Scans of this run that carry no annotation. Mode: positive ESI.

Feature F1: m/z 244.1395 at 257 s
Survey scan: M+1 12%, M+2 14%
101.0090 6
119.0192 100
137.0296 58
142.0351 59
160.0457 31
161.0407 7
161.0656 71
179.0525 7
179.0763 79
194.0685 4

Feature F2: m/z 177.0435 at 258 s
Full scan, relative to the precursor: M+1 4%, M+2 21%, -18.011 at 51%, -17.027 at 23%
52.6549 77
68.0926 76
69.7263 92
90.8109 82
132.6941 100
137.8420 95

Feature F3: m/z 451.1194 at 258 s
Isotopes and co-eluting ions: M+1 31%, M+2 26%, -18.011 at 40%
78.9717 49
110.0153 57
114.9325 52
139.1566 63
165.1188 50
192.0749 55
221.7871 52
309.0213 58
343.7305 56
415.1403 100

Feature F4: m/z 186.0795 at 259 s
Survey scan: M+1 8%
50.9800 23
59.0267 26
70.0036 27
118.1242 30
121.0166 100
139.0270 96
144.0325 71

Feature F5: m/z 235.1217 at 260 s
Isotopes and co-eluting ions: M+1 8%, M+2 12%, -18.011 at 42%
50.1302 66
59.7866 75
66.6324 75
66.7533 72
67.3520 81
72.4658 83
84.4606 100
97.5349 83
106.9740 88
127.4070 81
164.5126 93
173.5801 88
190.7811 92

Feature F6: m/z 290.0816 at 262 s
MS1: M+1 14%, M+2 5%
151.8407 5
204.0429 6
205.9875 100
246.0189 14
248.0362 10

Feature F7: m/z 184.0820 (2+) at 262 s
53.7496 3
59.5490 3
59.6338 3
101.0089 6
119.0192 100
137.0296 62
142.0350 38
154.6783 3
160.0455 24
161.0656 10
173.8301 4
179.0765 9

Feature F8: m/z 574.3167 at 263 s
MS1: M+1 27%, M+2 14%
51.7833 58
54.5313 61
55.5527 69
58.7342 66
62.0405 59
62.4821 71
95.3797 63
135.0804 100
174.6305 71
182.2959 74
250.5861 72
354.5873 77
531.1900 76

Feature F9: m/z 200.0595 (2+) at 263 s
52.9576 6
59.5533 7
64.0650 7
74.3582 7
98.9758 67
101.1148 7
114.9826 10
116.1070 12
116.9863 92
132.9931 9
134.9967 100
153.0070 39
153.9668 19
158.0122 10
158.1169 10
158.9722 13
176.9830 54
177.0430 10
177.7085 8

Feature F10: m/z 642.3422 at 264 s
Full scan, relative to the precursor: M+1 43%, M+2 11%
57.0059 88
63.9320 88
154.1378 91
229.8055 99
494.8397 100

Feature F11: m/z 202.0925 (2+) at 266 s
52.2273 5
52.8619 4
57.4009 4
57.5676 5
57.8886 5
62.4874 5
62.8251 5
64.3113 5
119.0194 12
120.1695 5
127.9525 5
136.0448 8
142.0349 34
156.1277 5
160.0455 100
178.0560 65

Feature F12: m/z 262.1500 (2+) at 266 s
54.2224 3
136.0456 3
142.0347 9
149.0235 5
160.0455 100
166.1231 3
178.0560 75
178.0932 3
241.1901 4
260.5264 4

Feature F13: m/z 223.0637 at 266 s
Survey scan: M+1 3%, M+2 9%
60.9376 22
65.0497 19
120.1057 27
206.1338 30
223.0635 100

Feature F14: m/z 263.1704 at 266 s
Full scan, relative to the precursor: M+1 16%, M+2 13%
101.0090 7
115.1288 2
119.0192 98
131.0293 2
132.1383 4
137.0295 58
160.0455 4
161.0393 22
161.0659 100
175.8379 2
178.0559 4
179.0515 20
179.0761 78
203.1127 7
221.1237 4

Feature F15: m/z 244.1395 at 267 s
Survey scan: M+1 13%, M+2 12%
58.0237 3
66.9600 3
88.9675 3
101.0091 11
119.0191 100
137.0296 66
142.0349 61
160.0456 41
161.0399 6
161.0659 82
179.0762 76
184.0816 7
206.7939 4

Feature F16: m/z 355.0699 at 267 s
73.0475 26
91.0579 100
183.9092 15
285.0107 44
312.7428 14

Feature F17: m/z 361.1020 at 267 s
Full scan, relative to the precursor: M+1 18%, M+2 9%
93.9412 47
97.9893 50
101.0287 46
104.0711 48
277.0073 100

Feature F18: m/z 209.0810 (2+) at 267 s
107.0496 8
135.0805 100
149.0233 26
167.0553 14

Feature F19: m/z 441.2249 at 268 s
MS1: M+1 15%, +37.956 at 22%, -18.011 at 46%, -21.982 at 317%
70.9056 66
74.9337 63
76.1065 72
179.1157 100
212.2282 82

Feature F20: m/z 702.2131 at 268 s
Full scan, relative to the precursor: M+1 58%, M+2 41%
51.0246 72
85.9442 82
329.2185 83
359.0703 94
579.8906 100
675.0923 90

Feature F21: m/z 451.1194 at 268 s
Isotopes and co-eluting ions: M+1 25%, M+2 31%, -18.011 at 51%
135.0624 75
252.1838 82
295.9014 100
387.2371 77
443.3160 87

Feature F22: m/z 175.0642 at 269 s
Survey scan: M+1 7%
51.0359 55
54.0347 75
57.0149 83
61.9890 64
65.8961 83
66.8972 75
76.0225 70
79.0116 76
79.0546 84
79.1050 78
82.9781 85
86.9308 93
89.0423 73
89.0481 79
90.1063 89
91.1168 81
92.1277 78
104.1102 70
112.0386 76
115.8783 88
120.0675 100
122.1460 77
122.8774 79
129.8431 78
135.8285 98
140.9456 96
169.0153 75
172.0375 77
172.8962 74

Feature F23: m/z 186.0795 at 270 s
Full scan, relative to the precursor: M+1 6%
65.0411 24
72.0468 23
108.9740 24
121.0167 100
139.0273 79
144.0315 32

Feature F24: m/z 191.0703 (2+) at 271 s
107.0495 7
113.8278 2
121.0284 2
135.0804 27
149.0233 100
167.0340 2
167.0557 13
169.0350 3

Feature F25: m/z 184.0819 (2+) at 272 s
52.5656 3
72.5815 4
92.8429 3
95.2738 3
101.0090 8
119.0192 100
122.6507 3
137.0295 62
142.0350 42
160.0453 15
161.0660 6
179.0764 8

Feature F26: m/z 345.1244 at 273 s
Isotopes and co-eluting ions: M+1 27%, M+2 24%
211.8890 11
261.0298 100
284.2956 14
285.2989 19

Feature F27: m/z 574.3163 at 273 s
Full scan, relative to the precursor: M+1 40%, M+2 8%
76.9047 79
106.9108 99
135.0801 82
240.1780 91
395.9211 100
526.2227 94

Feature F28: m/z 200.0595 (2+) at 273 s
54.2513 5
59.7608 6
63.9546 8
89.8480 8
98.9758 71
114.9826 9
116.1070 9
116.9862 85
132.9937 14
134.9964 100
150.0231 9
153.0071 36
153.9668 14
158.0122 10
158.1181 14
158.9724 10
176.9829 51
188.2278 8
204.3159 8

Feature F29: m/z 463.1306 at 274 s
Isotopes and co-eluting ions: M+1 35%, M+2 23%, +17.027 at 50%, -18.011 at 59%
73.0475 19
91.0579 80
173.0991 18
195.7899 17
223.0632 43
225.0427 40
281.0524 23
299.0616 100
342.9922 21
355.0705 21
359.0294 20

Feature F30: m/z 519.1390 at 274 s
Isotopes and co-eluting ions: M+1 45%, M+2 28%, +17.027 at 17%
286.9240 41
299.0600 100
345.1122 40
384.9301 51
453.0379 49
483.8174 52

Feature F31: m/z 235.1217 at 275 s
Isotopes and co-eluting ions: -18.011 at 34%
50.8449 42
66.5965 46
91.6168 52
95.7935 54
103.1539 50
106.0085 47
118.1229 100
140.2299 49
223.1853 53

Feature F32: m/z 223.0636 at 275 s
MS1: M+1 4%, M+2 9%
50.3253 18
53.2857 16
79.1514 21
81.1101 18
143.4924 21
193.5884 20
223.0634 100

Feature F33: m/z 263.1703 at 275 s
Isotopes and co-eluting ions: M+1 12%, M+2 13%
70.8886 3
101.0090 9
119.0192 100
130.8534 2
137.0295 75
143.0556 4
146.8378 2
160.0457 4
161.0394 23
161.0659 96
166.0603 2
170.1975 3
179.0515 21
179.0761 85
184.0820 4
203.1129 5

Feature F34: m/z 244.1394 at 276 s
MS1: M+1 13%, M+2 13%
52.0232 3
71.0010 3
95.1311 4
100.1010 3
101.0092 13
119.0192 100
124.0249 4
137.0295 69
142.0350 79
160.0455 38
161.0406 4
161.0657 92
179.0520 6
179.0762 83
184.0818 5

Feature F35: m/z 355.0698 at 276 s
64.6391 12
71.7335 14
91.0580 100
173.1859 14
232.3999 18
278.6510 16
285.0095 50

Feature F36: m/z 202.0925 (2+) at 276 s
59.8297 5
66.2750 5
82.0357 5
97.6693 6
119.0196 7
137.0293 6
142.0354 22
142.4954 5
146.5662 5
160.0454 100
178.0557 70
195.7876 6

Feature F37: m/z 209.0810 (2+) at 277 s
107.0495 7
135.0804 100
149.0233 24
167.0553 10

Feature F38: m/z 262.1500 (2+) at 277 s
64.3160 3
92.1557 5
95.1157 3
142.0352 8
155.1349 4
160.0454 100
165.8314 3
178.0558 69

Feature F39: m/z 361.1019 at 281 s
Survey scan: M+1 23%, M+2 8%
54.9063 38
72.0526 41
252.9306 50
277.0086 100

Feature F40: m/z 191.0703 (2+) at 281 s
107.0495 4
135.0804 23
149.0233 100
167.0340 2
167.0556 12

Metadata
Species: Homo sapiens
MS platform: Thermo Scientific Q Exactive Orbitrap
Sample: method: lipidomics positive mode; material: cerebrospinal fluid; clinical group: secondary progressive multiple sclerosis; treatment: intracerebroventricular transplantation of allogeneic neural stem cells; time: run-in start (before transplantation); time group: START
Project: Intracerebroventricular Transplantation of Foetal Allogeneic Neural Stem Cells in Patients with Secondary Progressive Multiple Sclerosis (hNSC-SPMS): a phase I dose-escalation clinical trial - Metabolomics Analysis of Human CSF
